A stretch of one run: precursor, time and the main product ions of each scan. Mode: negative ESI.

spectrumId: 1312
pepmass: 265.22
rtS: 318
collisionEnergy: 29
ions:
  - [96.80, 100]
  - [221.00, 3]
  - [265.19, 5]

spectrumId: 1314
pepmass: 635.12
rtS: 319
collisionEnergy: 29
ions:
  - [467.26, 5]
  - [491.26, 3]
  - [533.09, 3]
  - [551.12, 100]
  - [575.09, 3]
  - [593.17, 6]

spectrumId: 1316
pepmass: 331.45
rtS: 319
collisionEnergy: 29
ions:
  - [313.27, 100]
  - [314.24, 23]
  - [331.36, 26]

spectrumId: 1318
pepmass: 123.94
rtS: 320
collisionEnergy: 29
ions:
  - [58.92, 2]
  - [59.83, 5]
  - [80.90, 1]
  - [90.67, 38]
  - [91.90, 1]
  - [123.85, 100]

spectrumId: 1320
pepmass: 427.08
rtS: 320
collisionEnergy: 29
ions:
  - [213.10, 100]

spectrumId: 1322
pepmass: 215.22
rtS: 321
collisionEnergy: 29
ions:
  - [196.11, 4]
  - [215.14, 100]

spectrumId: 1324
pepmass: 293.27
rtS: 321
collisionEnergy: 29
ions:
  - [110.91, 2]
  - [123.01, 3]
  - [125.02, 3]
  - [126.88, 3]
  - [137.09, 5]
  - [139.11, 22]
  - [140.01, 2]
  - [153.00, 18]
  - [175.06, 3]
  - [189.03, 5]
  - [190.99, 24]
  - [192.00, 4]
  - [203.14, 7]
  - [221.18, 8]
  - [224.01, 6]
  - [229.25, 7]
  - [231.17, 8]
  - [236.01, 21]
  - [245.14, 100]
  - [246.21, 21]
  - [247.19, 54]
  - [248.16, 12]
  - [249.20, 2]
  - [256.98, 3]
  - [275.14, 26]
  - [276.07, 5]

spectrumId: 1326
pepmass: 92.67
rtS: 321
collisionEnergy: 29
ions:
  - [92.01, 19]
  - [92.75, 100]

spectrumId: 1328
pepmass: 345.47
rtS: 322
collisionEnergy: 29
ions:
  - [313.24, 100]
  - [314.25, 22]
  - [327.30, 2]
  - [331.24, 26]
  - [332.29, 6]

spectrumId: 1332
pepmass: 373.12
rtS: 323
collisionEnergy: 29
ions:
  - [282.98, 3]
  - [311.26, 100]
  - [331.28, 2]
  - [341.33, 42]
  - [342.42, 10]
  - [354.37, 3]
  - [355.27, 4]
  - [357.29, 3]
  - [359.38, 12]
  - [373.46, 4]

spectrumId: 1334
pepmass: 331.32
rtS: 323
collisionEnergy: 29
ions:
  - [313.29, 100]
  - [314.25, 22]
  - [331.32, 24]

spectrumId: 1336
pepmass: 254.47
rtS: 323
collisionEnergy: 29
ions:
  - [164.95, 1]
  - [211.27, 1]
  - [234.19, 20]
  - [235.36, 1]
  - [236.75, 1]
  - [254.36, 100]

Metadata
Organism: Nicotiana tabacum
Preparation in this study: Lyophilized leaf (6 mg) extracted in methanol with recovery standards on a MicroLab STAR system; split for LC and GC. LC-MS on Thermo LTQ in positive and negative ion modes.
Method: LC-MS negative ion mode, Thermo LTQ
Material: leaf
Strain: White Burley
Study: M-CMV infected Nicotiana tabacum
